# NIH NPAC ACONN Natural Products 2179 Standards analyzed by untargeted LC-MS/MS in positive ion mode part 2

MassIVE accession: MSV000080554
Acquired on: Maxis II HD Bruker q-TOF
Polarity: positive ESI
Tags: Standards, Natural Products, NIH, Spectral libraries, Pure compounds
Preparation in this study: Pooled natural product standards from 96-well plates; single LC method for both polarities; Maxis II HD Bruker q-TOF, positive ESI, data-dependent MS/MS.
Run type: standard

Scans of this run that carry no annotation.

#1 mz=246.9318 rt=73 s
strong (>30%): 143.012 143.981 159.007 171.903 186.927 187.002
medium (5-30%): 90.903 97.007 109.977 125.002 140.995 153.893 168.991 189.912

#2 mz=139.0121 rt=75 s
strong (>30%): 97.007
medium (5-30%): 78.995 88.991 95.009 99.001 108.991 122.969
weak (<5%): 79.985 81.000 83.974 104.958 109.016 110.009 123.974

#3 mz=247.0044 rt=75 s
strong (>30%): 143.981 159.007 168.992 171.905 186.928 187.001
medium (5-30%): 90.898 108.912 125.004 140.996 143.011 153.893 168.918 189.916

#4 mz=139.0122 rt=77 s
strong (>30%): 78.997 97.008
medium (5-30%): 79.019 88.990 104.959 108.994 115.022 118.017 122.969
weak (<5%): 69.976 76.961 80.993 83.977 106.007

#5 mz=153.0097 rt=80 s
strong (>30%): 78.997 97.008 140.978 141.015
medium (5-30%): 90.979 101.014 104.996 108.987 110.018 118.017 123.007 139.002 141.991 142.994

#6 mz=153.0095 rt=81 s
strong (>30%): 97.007
medium (5-30%): 78.996 90.978 101.013 108.990 110.017 118.014 123.008 138.999 140.979 141.017 141.987
weak (<5%): 104.993 126.998

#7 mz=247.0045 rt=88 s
strong (>30%): 143.012 159.006 168.992 171.903 186.927 187.002
medium (5-30%): 90.901 125.001 127.003 140.999 143.984 153.892 168.915 185.005

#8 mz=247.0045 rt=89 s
strong (>30%): 143.013 143.982 159.007 168.993 171.906 186.929 187.001
medium (5-30%): 90.902 125.003 125.972 140.994 153.896 168.917 189.917

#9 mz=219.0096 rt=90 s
strong (>30%): 159.007
medium (5-30%): 97.008 125.971 140.996 143.933 143.964 143.982 152.967 158.954 200.999 219.013
weak (<5%): 99.002 117.016 160.928

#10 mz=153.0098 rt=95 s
strong (>30%): 97.007 140.981
medium (5-30%): 78.996 79.021 101.013 104.994 108.990 115.019 118.017 123.005 139.000 141.017 141.985 142.984

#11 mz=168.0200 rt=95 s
strong (>30%): 100.000 101.997 108.017 109.007 111.002 138.017
medium (5-30%): 88.009 92.991 101.005 102.996 110.011 120.981 138.991 151.997

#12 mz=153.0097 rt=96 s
strong (>30%): 97.007
medium (5-30%): 78.996 101.013 104.995 108.989 109.011 110.018 118.015 122.966 123.007 139.003 140.984 141.016 141.986

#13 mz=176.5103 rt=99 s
strong (>30%): 86.003 95.008 104.014 116.006
medium (5-30%): 76.998 86.993 96.000 107.000 125.010 146.007
weak (<5%): 77.989 97.000 117.002 137.004

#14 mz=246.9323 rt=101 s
strong (>30%): 143.012 159.005 171.902 186.927 187.001
medium (5-30%): 90.900 109.980 125.001 140.995 143.983 153.894 168.919 168.989 204.940

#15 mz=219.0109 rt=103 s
strong (>30%): 143.984 159.007
medium (5-30%): 98.995 119.934 134.958 140.996 141.988 143.931 158.958 178.942 201.002
weak (<5%): 79.019 122.965 186.997

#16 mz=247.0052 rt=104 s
strong (>30%): 90.904 143.010 143.981 153.895 159.007 168.919 168.991 171.905 186.927 187.001
medium (5-30%): 108.912 125.003 140.996 189.912

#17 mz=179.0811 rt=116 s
strong (>30%): 140.010 142.976 152.071 159.006 161.060
medium (5-30%): 79.054 90.035 91.055 95.049 101.002 105.047 110.007 134.954 143.981

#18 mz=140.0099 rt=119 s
strong (>30%): 97.007 99.005
medium (5-30%): 78.958 78.997 79.020 80.989 88.996 93.986 106.962 106.995 110.971 124.965 124.987 125.976

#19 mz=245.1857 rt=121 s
strong (>30%): 86.095 123.005 141.016 157.012 166.995 185.006
medium (5-30%): 97.007 121.030 138.999 141.987 143.979 159.006 184.934 186.926

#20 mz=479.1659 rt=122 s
strong (>30%): 145.029 162.056 222.076
medium (5-30%): 107.048 119.048 135.043 146.031 149.059 177.055 190.051 194.084 204.064 223.081 240.088

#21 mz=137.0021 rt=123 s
strong (>30%): 86.002 86.992 95.009 95.997
medium (5-30%): 70.981 77.986 102.950 104.012 108.012 116.005 125.010
weak (<5%): 87.031 107.132 118.992

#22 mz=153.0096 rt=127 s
strong (>30%): 78.997 97.008 141.016
medium (5-30%): 79.018 104.995 110.020 118.015 122.970 123.008 125.959 126.999 139.001 140.979 141.986

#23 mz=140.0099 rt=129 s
strong (>30%): 97.007 99.002
medium (5-30%): 78.995 80.992 86.990 88.993 92.988 108.012 118.994 119.010 120.982 124.965 124.999 125.954

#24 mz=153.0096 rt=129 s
strong (>30%): 97.007
medium (5-30%): 78.996 88.992 101.013 104.995 110.020 118.016 122.969 123.008 139.005 140.980 141.015 141.986 142.992

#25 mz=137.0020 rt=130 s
strong (>30%): 86.003 86.994 95.009 95.999 104.015
medium (5-30%): 71.008 76.998 77.987 79.021 85.946 97.005 102.948 116.005 125.010

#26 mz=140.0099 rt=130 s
strong (>30%): 78.996 97.006 99.003 124.963
medium (5-30%): 80.991 88.995 104.960 110.008 117.015 120.014 120.992 122.022 123.974 125.973

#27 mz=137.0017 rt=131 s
strong (>30%): 77.987 86.992 95.008 95.999 104.014
medium (5-30%): 76.998 78.995 86.003 97.005 105.009 116.006 120.962
weak (<5%): 87.928 125.009

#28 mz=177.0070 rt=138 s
strong (>30%): 86.003 95.009 104.013
medium (5-30%): 77.987 86.996 96.004 97.002 105.012 108.993 116.005 117.003 118.000 125.011 147.005

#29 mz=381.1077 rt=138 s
strong (>30%): 119.048 147.044 341.057 349.084 381.112
medium (5-30%): 165.076 188.995 193.050 251.017 257.032 281.036 350.090 359.062 363.102

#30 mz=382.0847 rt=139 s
strong (>30%): 147.044
medium (5-30%): 91.053 98.975 119.049 148.050 175.036 186.990 251.023 257.035 269.033 304.072 313.080 317.038 341.051

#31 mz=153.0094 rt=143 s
strong (>30%): 78.994 97.008 108.992 140.981 141.014
medium (5-30%): 101.014 104.973 104.993 106.975 118.017 123.010 127.000 132.014 141.991

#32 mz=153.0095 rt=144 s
strong (>30%): 97.007 140.979
medium (5-30%): 78.997 79.020 101.014 104.994 106.976 108.988 109.012 110.019 132.014 141.016 141.985 142.995

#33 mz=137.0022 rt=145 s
strong (>30%): 86.004 86.992 95.008 95.998 104.014 116.006
medium (5-30%): 76.998 77.987 86.029 86.967 87.015 97.005 108.995 125.012

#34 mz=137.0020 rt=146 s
strong (>30%): 86.002 86.992 95.009 95.999 104.013
medium (5-30%): 77.989 79.023 87.926 87.995 96.997 116.004 116.996 120.963 125.009

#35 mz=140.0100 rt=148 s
strong (>30%): 78.995 97.006 99.002 117.015 124.969
medium (5-30%): 80.980 87.960 88.992 90.985 101.998 108.972 125.975 127.951 131.994

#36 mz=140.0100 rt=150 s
strong (>30%): 78.996 97.007 99.003
medium (5-30%): 76.926 78.960 79.985 80.991 88.990 96.972 110.009 124.949 124.965 125.004 125.974

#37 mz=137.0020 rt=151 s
strong (>30%): 86.992 95.009 95.998 104.013
medium (5-30%): 77.987 78.008 86.004 105.006 116.005
weak (<5%): 71.930 86.094 87.927 107.996 125.010

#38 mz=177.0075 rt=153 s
strong (>30%): 86.004 95.009 96.006 104.014
medium (5-30%): 86.995 87.997 97.003 105.015 108.995 116.006 117.004 117.999 125.009 126.009

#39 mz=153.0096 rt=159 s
strong (>30%): 78.997 97.008 123.008 139.002 141.015
medium (5-30%): 90.945 101.013 104.997 109.014 110.018 120.947 132.012 140.980 143.965

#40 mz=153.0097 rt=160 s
strong (>30%): 78.996 97.006 140.981
medium (5-30%): 72.938 79.015 101.012 104.994 108.988 109.005 110.019 122.969 123.010 139.000 141.016

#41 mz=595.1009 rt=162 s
strong (>30%): 359.116 377.129 395.140 439.077 517.089
medium (5-30%): 232.946 250.959 341.107 378.131 419.121 420.129 457.087 475.090 535.101

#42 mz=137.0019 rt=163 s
strong (>30%): 86.993 95.009 95.998 104.015
medium (5-30%): 77.987 86.000 87.992 97.000 102.954 116.005 116.995 125.007
weak (<5%): 77.003 79.980

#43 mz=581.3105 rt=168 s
strong (>30%): 169.101 211.114 273.148 291.160
medium (5-30%): 170.106 183.114 212.114 213.092 213.131 227.110 229.121 255.140 274.152 292.165

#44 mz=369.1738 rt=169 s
strong (>30%): 169.101 273.149
medium (5-30%): 157.100 168.092 170.105 171.120 183.119 185.096 211.114 213.127 227.107 229.122 255.139 291.159

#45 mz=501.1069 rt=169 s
strong (>30%): 154.073 423.095
medium (5-30%): 134.957 155.080 273.056 289.048 291.069 369.085 380.161 397.162 398.172 424.093 432.205 466.246

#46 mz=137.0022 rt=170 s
strong (>30%): 86.992 95.009 95.998 104.013
medium (5-30%): 77.987 86.003 87.998 97.003 116.007
weak (<5%): 76.996 99.007 102.951 108.008 125.012

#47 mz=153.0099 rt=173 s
strong (>30%): 97.006
medium (5-30%): 78.997 79.021 87.913 101.014 106.972 107.014 108.991 109.008 118.016 122.937 123.013 124.989 141.015

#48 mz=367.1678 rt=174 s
strong (>30%): 107.048 147.081 147.117 303.152 331.145 349.159 367.167
medium (5-30%): 105.069 145.102 159.118 193.122 275.156 285.188 321.162

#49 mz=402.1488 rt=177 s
strong (>30%): 157.077 185.071 256.071 256.108 268.109
medium (5-30%): 79.021 130.064 155.063 183.091 211.048 257.114 268.073 324.133 324.172

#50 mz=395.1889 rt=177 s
strong (>30%): 79.021 107.048 121.064 317.176
medium (5-30%): 93.068 95.084 107.086 119.088 147.039 165.096 241.135 253.159 283.161 319.195

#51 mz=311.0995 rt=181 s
strong (>30%): 76.928 172.952 190.963 251.095
medium (5-30%): 74.931 134.979 152.984 154.941 157.110 165.072 194.076 242.093 250.963 281.091

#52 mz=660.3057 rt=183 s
strong (>30%): 285.150 340.145 359.117 377.129
medium (5-30%): 303.161 331.141 341.106 341.151 343.156 360.124 378.138 395.137 500.226 500.732

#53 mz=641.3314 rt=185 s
strong (>30%): 229.088 285.148 303.161 321.170
medium (5-30%): 95.085 121.101 135.120 175.038 189.056 203.068 215.070 233.083 267.136 286.155

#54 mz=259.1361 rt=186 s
strong (>30%): 181.122
medium (5-30%): 79.019 81.071 101.950 107.085 119.961 122.942 135.115 152.956 155.986 172.081 183.893 216.988 229.132

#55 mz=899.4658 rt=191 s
strong (>30%): 154.074 381.170 450.241
medium (5-30%): 155.077 215.093 382.176 394.177 451.245
weak (<5%): 228.103 364.165 383.180 432.229

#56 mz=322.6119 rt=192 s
strong (>30%): 125.016 212.071 258.075
medium (5-30%): 169.097 170.056 184.075 185.129 203.145 245.154 247.063 251.063 267.080 287.034 302.071

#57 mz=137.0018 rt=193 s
strong (>30%): 86.992 95.009 95.999
medium (5-30%): 76.998 77.987 86.002 87.997 97.005 104.013 116.005
weak (<5%): 94.064 95.966 99.002 125.013

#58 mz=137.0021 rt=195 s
strong (>30%): 77.988 86.992 95.008 95.998 104.013
medium (5-30%): 86.004 87.927 97.004 99.111 105.004 116.006 125.008
weak (<5%): 76.993 87.997

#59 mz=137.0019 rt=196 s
strong (>30%): 86.002 86.994 95.009 95.998 104.015
medium (5-30%): 70.979 76.999 77.985 80.992 97.003 99.003 105.005 116.003 125.010

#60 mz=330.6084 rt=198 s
strong (>30%): 163.038 172.034 212.070 213.077 228.108 243.031 250.125 257.064 258.015 259.063 266.071 276.036 303.034 318.024
